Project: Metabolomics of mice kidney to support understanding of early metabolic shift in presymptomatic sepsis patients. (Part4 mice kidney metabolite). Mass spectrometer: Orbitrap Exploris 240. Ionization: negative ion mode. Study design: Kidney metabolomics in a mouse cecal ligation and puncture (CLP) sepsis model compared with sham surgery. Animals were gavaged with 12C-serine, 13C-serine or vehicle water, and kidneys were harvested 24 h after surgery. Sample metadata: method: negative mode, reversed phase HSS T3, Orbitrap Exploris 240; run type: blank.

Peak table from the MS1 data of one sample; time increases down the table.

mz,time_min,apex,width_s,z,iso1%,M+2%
210.884,11.00,4.0e4,18,-,-,-
311.843,11.00,3.7e4,13,-,-,-
497.813,11.00,2.7e4,8,-,-,-
524.775,11.00,2.7e4,9,-,-,-
173.963,11.00,2.5e4,3,-,-,-
473.836,11.01,4.5e4,75,-,-,-
232.840,11.01,4.2e4,18,-,-,-
522.776,11.01,3.2e4,9,-,-,-
181.862,11.01,2.5e4,3,-,-,-
191.937,11.01,2.5e4,5,-,-,-
573.788,11.02,4.3e4,67,-,-,-
644.850,11.03,4.2e4,84,-,-,-
554.719,11.03,3.8e4,18,-,-,-
175.910,11.03,3.6e4,7,-,-,-
557.871,11.03,3.4e4,9,-,-,-
212.882,11.03,3.2e4,11,-,-,-
202.867,11.03,2.9e4,6,-,-,-
525.772,11.04,3.1e4,11,-,-,-
190.923,11.04,2.9e4,16,-,-,-
306.908,11.04,2.8e4,23,-,-,-
259.934,11.04,2.6e4,7,-,-,-
178.872,11.05,4.9e4,49,-,-,-
155.866,11.05,3.8e4,7,-,-,-
231.871,11.05,2.6e4,16,-,-,-
512.830,11.05,2.5e4,5,-,-,-
665.777,11.06,2.4e4,7,-,-,-
201.957,11.07,5.7e4,21,-,-,-
168.989,11.07,3.2e4,5,-,-,-
650.868,11.07,3.1e4,15,-,-,-
182.902,11.07,3.0e4,11,-,-,-
468.816,11.07,2.8e4,7,-,-,-
251.915,11.09,3.6e4,25,-,-,-
157.968,11.09,2.8e4,17,-,-,-
257.919,11.10,3.6e4,20,-,-,-
369.877,11.10,3.5e4,14,-,-,-
557.814,11.11,2.7e4,7,-,-,-
305.860,11.11,2.7e4,8,-,-,-
402.163,11.11,2.6e4,11,-,-,-
147.935,11.12,4.6e4,22,-,-,-
471.837,11.12,4.6e4,96,-,-,-
248.922,11.12,4.0e4,13,-,-,-
489.827,11.12,3.5e4,22,-,-,-
215.922,11.12,3.2e4,18,-,-,-
244.884,11.12,3.1e4,5,-,-,-
142.925,11.12,3.1e4,10,-,-,-
292.869,11.12,2.9e4,7,-,-,-
187.889,11.12,2.8e4,3,-,-,-
336.879,11.12,2.8e4,5,-,-,-
388.890,11.12,2.8e4,5,-,-,-
218.952,11.12,2.4e4,9,-,-,-
141.913,11.13,5.6e4,31,-,-,-
215.882,11.13,3.1e4,11,-,-,-
778.710,11.13,3.0e4,5,-,-,-
579.814,11.13,2.6e4,6,-,-,-
464.863,11.13,2.5e4,6,-,-,-
478.777,11.14,4.0e4,47,-,-,-
312.851,11.14,3.4e4,7,-,-,-
654.721,11.14,3.2e4,9,-,-,-
117.913,11.14,3.2e4,3,-,-,-
679.705,11.14,2.9e4,6,-,-,-
349.867,11.15,4.3e4,8,-,-,-
185.911,11.15,3.6e4,32,-,-,-
793.690,11.15,3.6e4,7,-,-,-
678.795,11.15,2.9e4,17,-,-,-
686.751,11.16,4.5e4,30,-,-,-
297.925,11.16,4.2e4,7,-,-,-
688.752,11.16,4.1e4,37,-,-,-
611.718,11.16,3.4e4,9,-,-,-
210.916,11.16,3.3e4,14,-,-,-
202.867,11.16,3.3e4,4,-,-,-
155.907,11.16,3.3e4,6,-,-,-
242.839,11.17,3.3e4,8,-,-,-
146.927,11.17,2.5e4,7,-,-,-
493.819,11.18,2.9e4,15,-,-,-
340.203,11.18,2.9e4,12,-,-,-
334.907,11.18,2.8e4,21,-,-,-
308.863,11.18,2.6e4,5,-,-,-
132.960,11.18,2.5e4,6,-,-,-
294.869,11.20,2.9e4,4,-,-,-
167.924,11.20,2.5e4,7,-,-,-
227.901,11.21,3.8e4,66,-,-,-
261.881,11.21,2.8e4,10,-,-,-
384.874,11.22,3.0e4,14,-,-,-
232.840,11.22,2.7e4,7,-,-,-
344.864,11.22,2.6e4,5,-,-,-
145.941,11.23,7.4e4,48,-,-,-
304.909,11.23,7.0e4,14,-,-,-
159.869,11.23,5.2e4,31,-,-,-
525.772,11.23,3.9e4,7,-,-,-
92.920,11.23,3.6e4,7,-,-,-
396.877,11.23,2.9e4,28,-,-,-
173.876,11.23,2.8e4,10,-,-,-
280.869,11.23,2.5e4,9,-,-,-
220.814,11.24,4.8e4,150,-,-,-
325.907,11.24,3.2e4,25,-,-,-
178.949,11.24,2.7e4,6,-,-,-
778.711,11.24,2.6e4,6,-,-,-
215.846,11.24,2.6e4,7,-,-,-
588.821,11.24,2.6e4,11,-,-,-
191.932,11.25,4.6e4,9,-,-,-
519.778,11.25,3.8e4,12,-,-,-
305.860,11.25,2.8e4,5,-,-,-
433.872,11.25,2.6e4,6,-,-,-
218.861,11.25,2.5e4,5,-,-,-
254.891,11.26,4.0e4,20,-,-,-
793.692,11.26,3.9e4,7,-,-,-
301.815,11.26,3.8e4,7,-,-,-
426.172,11.26,3.6e4,15,-,-,-
98.907,11.27,3.7e4,15,-,-,-
136.863,11.28,4.8e4,16,-,-,-
230.905,11.28,3.6e4,11,-,-,-
138.900,11.28,3.0e4,5,-,-,-
445.832,11.28,2.8e4,6,-,-,-
142.925,11.28,2.3e4,6,-,-,-
197.902,11.29,4.7e4,18,-,-,-
398.141,11.29,4.4e4,31,-,-,-
544.819,11.29,4.2e4,20,-,-,-
654.806,11.29,3.6e4,10,-,-,-
187.889,11.29,3.3e4,8,-,-,-
728.810,11.29,3.1e4,10,-,-,-
650.868,11.29,3.0e4,16,-,-,-
494.815,11.29,2.3e4,7,-,-,-
172.909,11.31,3.9e4,49,-,-,-
220.896,11.31,2.4e4,6,-,-,-
470.838,11.32,4.6e4,34,-,-,-
488.778,11.32,3.2e4,12,-,-,-
178.961,11.33,3.9e4,9,-,-,-
480.811,11.33,3.8e4,53,-,-,-
146.884,11.33,3.4e4,20,-,-,-
583.810,11.33,3.4e4,17,-,-,-
212.882,11.33,3.0e4,9,-,-,-
421.843,11.33,2.7e4,7,-,-,-
297.925,11.33,2.6e4,12,-,-,-
218.869,11.33,2.5e4,8,-,-,-
191.946,11.34,3.6e4,63,-,-,-
215.922,11.34,3.2e4,24,-,-,-
147.940,11.34,3.0e4,17,-,-,-
437.814,11.34,2.6e4,5,-,-,-
155.866,11.35,3.0e4,13,-,-,-
669.749,11.35,3.0e4,5,-,-,-
433.872,11.35,2.9e4,5,-,-,-
311.843,11.35,2.9e4,4,-,-,-
321.872,11.35,2.6e4,11,-,-,-
388.889,11.35,2.4e4,5,-,-,-
330.899,11.36,4.3e4,53,-,-,-
215.846,11.36,3.8e4,4,-,-,-
121.923,11.36,3.8e4,43,-,-,-
102.957,11.36,3.6e4,8,-,-,-
289.895,11.36,2.9e4,8,-,-,-
474.781,11.36,2.3e4,5,-,-,-
498.850,11.37,2.8e4,9,-,-,-
136.984,11.37,2.7e4,16,-,-,-
468.816,11.37,2.7e4,8,-,-,-
190.888,11.38,4.3e4,97,-,-,-
436.132,11.38,3.1e4,12,-,-,-
266.896,11.38,2.8e4,7,-,-,-
236.920,11.38,2.5e4,9,-,-,-
212.921,11.39,5.7e4,34,-,-,-
294.869,11.39,4.3e4,27,-,-,-
216.870,11.39,3.3e4,18,-,-,-
594.838,11.39,2.9e4,9,-,-,-
402.163,11.39,2.9e4,10,-,-,-
244.884,11.40,4.5e4,10,-,-,-
624.754,11.40,3.5e4,22,-,-,-
349.859,11.40,3.3e4,9,-,-,-
248.922,11.40,2.8e4,6,-,-,-
228.897,11.40,2.5e4,4,-,-,-
507.876,11.41,5.6e4,82,-,-,-
89.941,11.41,3.8e4,3,-,-,-
305.870,11.41,3.8e4,86,-,-,-
319.890,11.41,3.6e4,7,-,-,-
157.968,11.41,3.3e4,7,-,-,-
611.718,11.41,3.3e4,9,-,-,-
174.961,11.41,2.6e4,11,-,-,-
586.818,11.43,5.6e4,42,-,-,-
297.827,11.43,3.9e4,37,-,-,-
407.879,11.43,2.4e4,5,-,-,-
175.962,11.44,6.5e4,32,-,-,-
140.919,11.44,5.8e4,43,-,-,-
340.203,11.44,2.7e4,13,-,-,-
455.786,11.44,2.7e4,9,-,-,-
159.869,11.45,4.4e4,22,-,-,-
307.893,11.45,3.5e4,15,-,-,-
665.777,11.45,3.4e4,9,-,-,-
325.833,11.45,3.3e4,9,-,-,-
206.855,11.45,2.9e4,4,-,-,-
624.803,11.45,2.9e4,5,-,-,-
212.882,11.45,2.8e4,6,-,-,-
402.867,11.46,4.1e4,222,-,-,-
203.844,11.46,2.7e4,9,-,-,-
83.952,11.46,2.6e4,8,-,-,-
210.884,11.47,4.2e4,15,-,-,-
100.929,11.47,3.5e4,11,-,-,-
136.863,11.48,4.0e4,7,-,-,-
191.932,11.48,3.8e4,9,-,-,-
203.074,11.48,3.6e4,42,-,-,-
178.961,11.48,3.5e4,3,-,-,-
220.896,11.48,3.0e4,5,-,-,-
142.944,11.48,2.9e4,8,-,-,-
610.810,11.49,3.9e4,28,-,-,-
